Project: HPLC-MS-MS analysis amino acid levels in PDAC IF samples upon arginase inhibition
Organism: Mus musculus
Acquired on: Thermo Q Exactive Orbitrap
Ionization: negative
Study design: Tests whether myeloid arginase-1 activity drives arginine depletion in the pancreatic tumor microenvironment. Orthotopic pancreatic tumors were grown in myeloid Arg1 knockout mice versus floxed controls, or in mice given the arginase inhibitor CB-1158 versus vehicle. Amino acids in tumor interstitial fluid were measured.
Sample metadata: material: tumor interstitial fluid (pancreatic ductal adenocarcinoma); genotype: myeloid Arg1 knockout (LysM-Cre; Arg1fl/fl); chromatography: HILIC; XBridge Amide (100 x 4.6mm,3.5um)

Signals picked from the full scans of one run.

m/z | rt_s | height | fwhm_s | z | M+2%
263.0772 | 550 | 1.5e5 | 13 | 1 | -
168.0779 | 550 | 1.5e5 | 13 | - | -
99.0086 | 550 | 1.3e5 | 15 | - | -
487.1783 | 550 | 1.2e5 | 16 | - | -
347.0403 | 550 | 1.0e5 | 13 | - | -
175.0012 | 550 | 7.9e4 | 6 | - | -
483.1334 | 550 | 6.9e4 | 12 | - | -
83.0142 | 550 | 5.4e4 | 16 | - | -
199.0014 | 550 | 5.2e4 | 15 | - | -
166.9839 | 550 | 5.1e4 | 79 | - | -
226.0124 | 550 | 4.7e4 | 17 | - | -
208.9347 | 550 | 4.5e4 | 4 | - | -
96.9761 | 550 | 4.3e4 | 12 | - | -
218.0062 | 550 | 4.1e4 | 31 | - | -
232.9790 | 550 | 3.2e4 | 10 | - | -
450.1589 | 551 | 3.7e5 | 7 | - | -
496.1783 | 551 | 3.5e5 | 7 | 1 | -
162.0702 | 551 | 1.9e5 | 17 | - | -
227.0593 | 551 | 1.6e5 | 6 | - | -
387.1147 | 551 | 1.3e5 | 13 | - | -
439.0871 | 551 | 1.3e5 | 13 | - | -
162.0765 | 551 | 1.0e5 | 10 | - | -
196.9943 | 551 | 1.0e5 | 10 | - | -
105.0457 | 551 | 8.9e4 | 12 | - | -
137.0359 | 551 | 8.3e4 | 25 | - | -
126.9051 | 551 | 6.8e4 | 15 | - | -
155.0594 | 551 | 6.3e4 | 17 | - | -
366.9864 | 551 | 5.5e4 | 13 | - | -
215.0328 | 551 | 5.2e4 | 27 | - | -
475.0625 | 551 | 3.4e4 | 10 | - | -
281.0515 | 551 | 3.3e4 | 7 | - | -
272.0652 | 551 | 2.9e4 | 10 | - | -
89.0477 | 552 | 1.2e5 | 18 | - | -
233.0303 | 552 | 1.2e5 | 12 | - | -
190.0359 | 552 | 4.5e4 | 6 | - | -
221.0307 | 554 | 4.0e5 | 7 | - | -
130.0509 | 554 | 1.8e5 | 23 | - | -
499.1070 | 554 | 1.7e5 | 12 | - | -
120.0166 | 554 | 8.4e4 | 13 | - | -
206.0194 | 554 | 7.0e4 | 16 | - | -
360.9849 | 554 | 6.1e4 | 16 | - | -
180.0377 | 554 | 5.5e4 | 13 | - | -
76.9702 | 554 | 2.2e4 | 10 | - | -
110.8990 | 554 | 2.2e4 | 17 | - | -
217.0111 | 554 | 2.0e4 | 13 | - | -
123.0089 | 554 | 1.7e4 | 12 | - | -
202.0124 | 555 | 1.7e5 | 16 | - | -
252.0391 | 555 | 1.3e5 | 10 | - | -
261.0504 | 555 | 1.1e5 | 12 | - | -
319.0437 | 555 | 5.6e4 | 12 | - | -
98.9558 | 555 | 4.9e4 | 10 | - | -
243.0276 | 555 | 4.9e4 | 16 | - | -
215.0146 | 555 | 4.7e4 | 10 | - | -
375.0593 | 555 | 4.2e4 | 13 | - | -
197.0489 | 555 | 4.2e4 | 13 | - | -
321.1304 | 555 | 3.7e4 | 12 | - | -
108.9019 | 555 | 3.5e4 | 23 | - | -
149.0607 | 555 | 3.1e4 | 20 | - | -
137.0275 | 555 | 3.1e4 | 15 | - | -
444.0334 | 555 | 2.2e4 | 14 | - | -
265.0748 | 557 | 2.2e5 | 16 | - | -
268.9832 | 557 | 1.7e5 | 20 | - | -
194.9371 | 557 | 1.4e5 | 10 | - | -
330.8702 | 557 | 1.1e5 | 9 | - | -
97.9768 | 557 | 7.5e4 | 7 | - | -
232.8931 | 557 | 6.8e4 | 9 | - | -
229.0230 | 557 | 5.3e4 | 27 | - | -
417.0255 | 557 | 3.3e4 | 36 | - | -
266.9678 | 557 | 3.1e4 | 25 | - | -
216.9944 | 557 | 2.6e4 | 9 | - | -
299.0060 | 557 | 2.2e4 | 10 | - | -
206.0669 | 557 | 2.1e4 | 7 | - | -
333.0593 | 558 | 2.3e5 | 10 | - | -
275.0883 | 558 | 1.0e5 | 10 | - | -
60.0192 | 558 | 1.0e5 | 15 | - | -
313.0444 | 558 | 5.9e4 | 9 | - | -
384.9960 | 558 | 3.2e4 | 7 | - | -
89.0521 | 558 | 2.5e4 | 17 | - | -
156.9781 | 560 | 1.6e5 | 20 | - | -
366.9604 | 560 | 7.2e4 | 13 | - | -
89.0344 | 560 | 7.1e4 | 13 | - | -
264.1087 | 560 | 5.1e4 | 12 | - | -
431.0366 | 560 | 3.8e4 | 10 | - | -
88.9972 | 560 | 3.2e4 | 13 | - | -
125.0435 | 560 | 2.7e4 | 23 | - | -
408.9116 | 561 | 3.1e5 | 13 | 1 | -
157.0034 | 561 | 2.2e5 | 13 | - | -
284.2675 | 561 | 2.2e5 | 112 | - | -
156.9763 | 561 | 1.8e5 | 16 | - | -
172.0018 | 561 | 1.6e5 | 17 | - | -
160.9927 | 561 | 1.0e5 | 20 | - | -
230.9236 | 561 | 1.0e5 | 16 | - | -
452.9019 | 561 | 8.6e4 | 13 | - | -
143.9706 | 561 | 7.8e4 | 16 | - | -
412.9572 | 561 | 7.6e4 | 15 | - | -
326.9892 | 561 | 7.6e4 | 19 | - | -
307.1147 | 561 | 7.2e4 | 10 | - | -
404.9167 | 561 | 5.3e4 | 15 | - | -
116.0255 | 561 | 4.6e4 | 32 | - | -
242.9500 | 561 | 4.3e4 | 10 | - | -
92.0256 | 561 | 4.2e4 | 62 | - | -
454.8997 | 561 | 4.0e4 | 12 | - | -
128.9595 | 561 | 3.6e4 | 12 | - | -
421.0057 | 561 | 3.3e4 | 19 | - | -
364.9454 | 561 | 2.8e4 | 12 | - | -
328.9005 | 563 | 2.2e5 | 13 | - | -
157.4052 | 563 | 1.5e5 | 13 | - | -
314.9799 | 563 | 1.1e5 | 17 | - | -
201.0169 | 563 | 9.0e4 | 19 | - | -
139.9758 | 563 | 7.4e4 | 16 | - | -
158.9701 | 563 | 6.5e4 | 12 | - | -
382.9559 | 563 | 6.3e4 | 13 | - | -
159.9651 | 563 | 6.2e4 | 13 | - | -
268.9469 | 563 | 5.2e4 | 12 | - | -
121.0392 | 563 | 4.3e4 | 29 | - | -
136.9418 | 563 | 3.9e4 | 12 | - | -
269.0876 | 563 | 3.8e4 | 15 | - | -
126.0309 | 563 | 3.5e4 | 35 | - | -
480.9324 | 563 | 3.0e4 | 10 | - | -
149.0462 | 563 | 2.7e4 | 15 | - | -
118.9308 | 563 | 2.6e4 | 13 | - | -
90.0306 | 563 | 2.5e4 | 13 | - | -
106.0409 | 563 | 2.4e4 | 17 | - | -
269.2485 | 563 | 1.9e4 | 14 | - | -
310.9344 | 564 | 3.7e5 | 13 | 1 | 21
338.9296 | 564 | 3.4e5 | 13 | 1 | 28
91.0302 | 564 | 1.6e5 | 101 | - | -
436.9068 | 564 | 1.6e5 | 12 | - | -
454.9185 | 564 | 1.4e5 | 12 | - | -
426.8772 | 564 | 1.4e5 | 13 | - | -
356.9405 | 564 | 1.3e5 | 12 | - | -
330.8978 | 564 | 1.2e5 | 12 | - | -
284.9785 | 564 | 6.8e4 | 16 | - | -
354.9248 | 564 | 5.5e4 | 13 | - | -
258.9638 | 564 | 4.9e4 | 12 | - | -
232.9207 | 564 | 4.2e4 | 12 | - | -
114.9803 | 564 | 3.9e4 | 9 | - | -
240.9522 | 566 | 2.1e5 | 15 | - | -
186.0172 | 566 | 1.8e5 | 17 | - | -
215.0326 | 566 | 8.6e4 | 12 | - | -
428.8754 | 566 | 7.2e4 | 14 | - | -
202.9389 | 566 | 6.0e4 | 12 | - | -
228.0643 | 566 | 5.8e4 | 16 | - | -
172.9858 | 566 | 5.5e4 | 16 | - | -
438.9051 | 566 | 4.9e4 | 9 | - | -
63.7434 | 566 | 2.3e4 | 10 | - | -
156.9995 | 567 | 4.2e5 | 22 | - | -
157.1974 | 567 | 3.6e5 | 13 | - | -
337.0544 | 567 | 2.4e5 | 12 | - | -
157.0145 | 567 | 2.3e5 | 13 | - | -
156.7832 | 567 | 1.8e5 | 19 | - | -
97.9769 | 567 | 1.6e5 | 16 | - | -
435.0312 | 567 | 1.1e5 | 12 | - | -
156.5792 | 567 | 9.5e4 | 16 | - | -
156.9387 | 568 | 4.3e5 | 13 | - | -
157.0421 | 568 | 2.8e5 | 12 | - | -
392.9378 | 568 | 1.7e5 | 11 | - | -
156.7864 | 568 | 1.5e5 | 17 | - | -
157.4064 | 568 | 1.2e5 | 14 | - | -
60.0162 | 568 | 7.2e4 | 11 | - | -
438.9450 | 568 | 7.1e4 | 7 | - | -
490.9138 | 568 | 5.8e4 | 7 | - | -
420.9325 | 570 | 1.6e5 | 10 | - | -
225.0615 | 570 | 8.9e4 | 11 | - | -
222.0620 | 570 | 4.2e4 | 10 | - | -
94.0298 | 570 | 3.7e4 | 45 | - | -
224.9782 | 571 | 2.7e5 | 14 | - | -
157.0015 | 571 | 2.3e5 | 17 | - | -
294.9606 | 571 | 2.2e5 | 10 | - | -
312.9261 | 571 | 1.2e5 | 11 | - | -
474.9407 | 571 | 9.3e4 | 9 | - | -
410.9067 | 571 | 8.4e4 | 16 | - | -
156.9284 | 571 | 7.0e4 | 17 | - | -
141.0340 | 573 | 3.4e5 | 10 | - | -
322.9556 | 573 | 2.9e5 | 13 | - | -
141.0057 | 573 | 2.7e5 | 14 | - | -
376.9637 | 573 | 2.7e5 | 9 | - | -
404.9589 | 573 | 2.7e5 | 9 | - | -
82.0033 | 573 | 2.5e5 | 10 | - | -
394.9300 | 573 | 1.1e5 | 6 | - | -
269.0045 | 573 | 7.9e4 | 17 | - | -
324.9540 | 573 | 6.5e4 | 7 | - | -
314.9240 | 573 | 5.6e4 | 10 | - | -
362.0512 | 573 | 5.4e4 | 4 | - | -
194.9465 | 573 | 5.3e4 | 7 | - | -
366.9823 | 573 | 4.0e4 | 7 | - | -
140.9730 | 574 | 5.6e5 | 10 | - | -
140.8402 | 574 | 4.9e5 | 35 | - | -
278.9865 | 574 | 2.7e5 | 18 | - | -
458.9667 | 574 | 1.4e5 | 9 | - | -
141.7999 | 574 | 1.4e5 | 18 | - | -
486.9619 | 574 | 1.3e5 | 8 | - | -
476.9343 | 574 | 7.6e4 | 10 | - | -
298.9500 | 574 | 6.8e4 | 13 | - | -
61.0202 | 574 | 5.0e4 | 10 | - | -
121.0316 | 574 | 4.5e4 | 14 | - | -
296.9527 | 576 | 1.9e5 | 21 | - | -
306.9815 | 577 | 5.2e5 | 18 | - | -
388.9847 | 577 | 4.0e5 | 15 | - | -
360.9900 | 577 | 3.5e5 | 21 | - | -
378.9560 | 577 | 1.5e5 | 24 | - | -
140.9933 | 577 | 1.2e5 | 9 | - | -
351.0081 | 577 | 1.1e5 | 18 | - | -
112.9857 | 577 | 8.1e4 | 11 | - | -
80.2513 | 577 | 4.3e4 | 11 | - | -
470.9877 | 578 | 1.9e5 | 20 | - | -
406.0026 | 578 | 8.9e4 | 30 | - | -
140.2391 | 581 | 1.6e5 | 17 | - | -
460.9589 | 581 | 1.3e5 | 31 | - | -
134.9440 | 581 | 8.9e4 | 13 | - | -
105.0457 | 581 | 8.9e4 | 39 | - | -
223.3696 | 581 | 7.7e4 | 8 | - | -
380.9531 | 581 | 5.7e4 | 27 | - | -
82.0033 | 583 | 3.3e5 | 13 | - | -
256.2363 | 583 | 1.6e5 | 143 | - | -
156.0279 | 583 | 1.5e5 | 32 | - | -
155.0325 | 583 | 1.3e5 | 24 | - | -
200.9727 | 583 | 1.0e5 | 46 | - | -
433.0116 | 583 | 6.3e4 | 31 | - | -
140.6646 | 584 | 3.5e5 | 34 | - | -
170.0436 | 584 | 2.7e5 | 39 | - | -
442.9931 | 584 | 2.5e5 | 23 | - | -
185.0431 | 584 | 1.6e5 | 38 | - | -
76.2576 | 584 | 1.2e5 | 34 | - | -
426.9619 | 584 | 8.3e4 | 14 | - | -
196.0591 | 584 | 5.1e4 | 8 | - | -
141.3694 | 585 | 4.3e5 | 20 | - | -
427.0193 | 585 | 3.2e5 | 38 | - | -
140.6669 | 585 | 2.6e5 | 38 | - | -
97.0265 | 585 | 1.0e5 | 25 | - | -
96.7585 | 585 | 7.3e4 | 27 | - | -
390.0345 | 585 | 6.2e4 | 27 | - | -
140.9619 | 587 | 4.1e5 | 18 | - | -
362.9818 | 587 | 3.3e5 | 37 | - | -
172.0311 | 587 | 1.5e5 | 34 | - | -
417.0373 | 587 | 1.3e5 | 34 | - | -
364.9792 | 587 | 1.2e5 | 39 | - | -
118.0299 | 587 | 7.7e4 | 23 | - | -
198.9754 | 588 | 2.7e5 | 42 | - | -
141.8014 | 588 | 1.8e5 | 16 | - | -
144.0245 | 588 | 1.7e5 | 44 | - | -
223.1086 | 588 | 1.1e5 | 23 | - | -
198.0750 | 588 | 1.1e5 | 25 | - | -
212.0904 | 588 | 1.1e5 | 34 | - | -
94.9251 | 588 | 7.9e4 | 17 | - | -
223.0583 | 588 | 6.5e4 | 41 | - | -
473.3110 | 588 | 3.8e4 | 10 | - | -
253.0306 | 590 | 3.0e5 | 38 | - | -
143.0232 | 590 | 1.9e5 | 16 | - | -
140.2399 | 590 | 1.7e5 | 11 | - | -
92.9280 | 590 | 1.2e5 | 10 | - | -
280.9786 | 591 | 4.2e5 | 39 | - | -
82.0034 | 591 | 2.9e5 | 8 | - | -
335.0340 | 591 | 2.0e5 | 22 | - | -
156.9123 | 591 | 1.0e5 | 24 | - | -
305.1664 | 591 | 8.7e4 | 32 | - | -
463.0128 | 591 | 5.3e4 | 42 | - | -
417.3226 | 593 | 4.4e5 | 182 | 1 | -
195.0876 | 593 | 6.1e4 | 17 | - | -
455.0140 | 594 | 3.6e5 | 32 | - | -
222.9317 | 594 | 1.2e5 | 23 | - | -
446.9818 | 594 | 8.9e4 | 18 | - | -
488.0052 | 594 | 7.7e4 | 21 | - | -
304.8815 | 594 | 7.5e4 | 15 | - | -
304.9633 | 594 | 6.1e4 | 7 | - | -
89.0152 | 594 | 3.3e4 | 10 | - | -
141.0374 | 595 | 5.3e5 | 18 | - | -
223.0108 | 595 | 2.6e5 | 39 | - | -
127.9964 | 595 | 2.4e5 | 45 | - | -
223.1110 | 595 | 1.3e5 | 30 | - | -
374.0145 | 598 | 8.8e4 | 28 | - | -
342.9794 | 598 | 5.3e4 | 25 | - | -
380.9356 | 598 | 4.7e4 | 31 | - | -
102.0276 | 598 | 4.3e4 | 62 | - | -
196.0589 | 598 | 4.2e4 | 18 | - | -
140.9949 | 600 | 3.6e5 | 15 | - | -
141.0406 | 600 | 1.5e5 | 23 | - | -
115.0594 | 600 | 8.8e4 | 30 | - | -
490.0059 | 600 | 8.8e4 | 24 | - | -
223.3697 | 600 | 6.4e4 | 8 | - | -
157.0113 | 600 | 5.5e4 | 14 | - | -
282.9756 | 601 | 1.4e5 | 37 | - | -
178.9728 | 602 | 4.9e5 | 40 | - | -
141.3712 | 602 | 2.4e5 | 8 | - | -
141.0718 | 602 | 2.3e5 | 13 | - | -
444.9849 | 602 | 2.0e5 | 32 | - | -
492.9903 | 602 | 1.1e5 | 38 | - | -
61.0201 | 602 | 7.4e4 | 10 | - | -
446.9645 | 602 | 7.4e4 | 24 | - | -
304.8770 | 602 | 5.8e4 | 23 | - | -
140.6110 | 602 | 5.7e4 | 6 | - | -
82.0034 | 604 | 2.8e5 | 18 | - | -
113.0552 | 604 | 3.8e4 | 17 | - | -
282.9576 | 605 | 1.6e5 | 38 | - | -
304.0181 | 607 | 3.0e5 | 28 | - | -
389.2912 | 607 | 1.2e5 | 89 | - | -
253.2172 | 607 | 7.3e4 | 28 | - | -
319.9923 | 607 | 5.6e4 | 35 | - | -
266.0781 | 607 | 3.6e4 | 18 | - | -
276.9497 | 607 | 3.3e4 | 24 | - | -
141.0639 | 608 | 5.5e5 | 8 | - | -
141.3694 | 608 | 3.7e5 | 15 | - | -
260.9757 | 608 | 1.8e5 | 38 | - | -
408.0034 | 608 | 1.5e5 | 25 | - | -
410.9876 | 608 | 1.4e5 | 41 | - | -
364.9611 | 608 | 1.1e5 | 38 | - | -
141.0446 | 608 | 9.2e4 | 10 | - | -
386.0215 | 608 | 8.6e4 | 23 | - | -
458.9669 | 608 | 3.5e4 | 14 | - | -
263.0124 | 609 | 5.6e5 | 47 | 1 | -
243.9968 | 609 | 4.6e4 | 21 | - | -
99.0086 | 609 | 3.2e4 | 8 | - | -
140.2411 | 611 | 1.4e5 | 13 | - | -
423.9771 | 611 | 6.0e4 | 23 | - | -
222.9811 | 611 | 5.8e4 | 9 | - | -
129.0060 | 611 | 5.5e4 | 13 | - | -
140.9741 | 612 | 2.8e5 | 6 | - | -
89.0216 | 612 | 1.3e5 | 6 | - | -
122.0230 | 612 | 6.2e4 | 57 | - | -
142.9958 | 612 | 5.7e4 | 22 | - | -
328.9841 | 612 | 5.3e4 | 8 | - | -
121.0315 | 612 | 3.2e4 | 16 | - | -
325.9999 | 614 | 2.5e5 | 28 | - | -
140.9873 | 614 | 7.8e4 | 8 | - | -
225.9946 | 614 | 2.5e4 | 7 | - | -
390.2946 | 614 | 2.2e4 | 72 | - | -
141.1931 | 615 | 4.3e5 | 8 | - | -
381.0094 | 615 | 9.9e4 | 48 | - | -
140.9931 | 615 | 9.1e4 | 7 | - | -
141.0476 | 615 | 6.0e4 | 9 | - | -
341.9743 | 615 | 6.0e4 | 30 | - | -
129.0393 | 615 | 3.8e4 | 11 | - | -
125.0181 | 615 | 3.8e4 | 20 | - | -
181.0094 | 617 | 3.0e5 | 24 | - | -
142.0156 | 617 | 6.7e4 | 10 | - | -
165.0224 | 617 | 4.7e4 | 7 | - | -
159.9923 | 617 | 3.4e4 | 57 | - | -
265.0748 | 618 | 4.5e5 | 16 | - | -
120.0166 | 618 | 2.3e5 | 9 | - | -
299.0062 | 618 | 1.6e5 | 33 | - | -
180.0379 | 618 | 1.5e5 | 9 | - | -
156.9977 | 618 | 1.2e5 | 6 | - | -
197.0486 | 618 | 1.2e5 | 10 | - | -
215.0147 | 618 | 7.7e4 | 7 | - | -
222.0299 | 618 | 7.5e4 | 6 | - | -
246.9811 | 618 | 6.7e4 | 9 | - | -
137.0279 | 618 | 6.2e4 | 10 | - | -
201.0202 | 618 | 5.8e4 | 23 | - | -
301.0517 | 618 | 5.3e4 | 18 | - | -
267.0905 | 618 | 4.8e4 | 16 | - | -
207.0510 | 618 | 4.1e4 | 16 | - | -
197.0930 | 618 | 3.8e4 | 7 | - | -
117.0013 | 618 | 3.6e4 | 4 | - | -
140.9725 | 619 | 5.1e5 | 9 | 1 | -
196.9943 | 619 | 2.8e5 | 12 | - | -
143.9915 | 619 | 2.8e5 | 19 | - | -
323.0448 | 619 | 1.1e5 | 4 | - | -
281.0519 | 619 | 6.0e4 | 16 | - | -
181.0717 | 619 | 4.9e4 | 7 | - | -
180.0879 | 619 | 4.2e4 | 17 | - | -
76.9702 | 619 | 3.7e4 | 9 | - | -
227.0593 | 619 | 3.3e4 | 7 | - | -
294.9602 | 619 | 2.3e4 | 21 | - | -
83.0254 | 621 | 4.3e5 | 6 | - | -
92.0346 | 621 | 7.8e4 | 22 | - | -
233.0302 | 621 | 6.3e4 | 13 | - | -
100.0404 | 621 | 1.8e4 | 15 | - | -
78.9593 | 622 | 3.0e5 | 23 | - | -
154.0623 | 622 | 1.6e5 | 18 | - | -
163.0735 | 622 | 1.5e5 | 12 | - | -
190.0356 | 622 | 7.0e4 | 9 | - | -
163.0248 | 622 | 3.7e4 | 35 | - | -
406.0861 | 622 | 2.8e4 | 21 | - | -
124.0075 | 622 | 2.7e4 | 7 | - | -
257.0156 | 622 | 2.2e4 | 12 | - | -
195.0510 | 624 | 4.0e5 | 53 | 1 | -
146.9658 | 624 | 3.4e5 | 6 | - | -
119.9469 | 624 | 1.7e5 | 12 | - | -
140.8421 | 624 | 1.1e5 | 19 | - | -
174.0019 | 624 | 9.1e4 | 6 | - | -
121.9439 | 624 | 4.9e4 | 13 | - | -
122.0248 | 624 | 4.2e4 | 31 | - | -
125.0434 | 624 | 4.0e4 | 48 | - | -
241.0304 | 624 | 2.5e4 | 16 | - | -
157.0437 | 624 | 2.4e4 | 18 | - | -
113.0357 | 624 | 2.0e4 | 127 | - | -
135.0298 | 625 | 9.1e4 | 31 | - | -
175.0012 | 625 | 8.6e4 | 9 | - | -
293.0286 | 625 | 5.2e4 | 9 | - | -
226.0122 | 625 | 4.2e4 | 7 | - | -
183.0068 | 625 | 4.0e4 | 6 | - | -
101.9807 | 625 | 3.4e4 | 12 | - | -
262.9551 | 625 | 3.2e4 | 20 | - | -
74.9621 | 625 | 2.6e4 | 19 | - | -
112.9880 | 625 | 2.5e4 | 12 | - | -
110.0723 | 625 | 2.3e4 | 16 | - | -
236.0048 | 625 | 2.1e4 | 97 | - | -
63.9925 | 625 | 2.0e4 | 13 | - | -
78.9593 | 627 | 3.2e5 | 7 | - | -
158.9119 | 627 | 2.2e5 | 111 | - | -
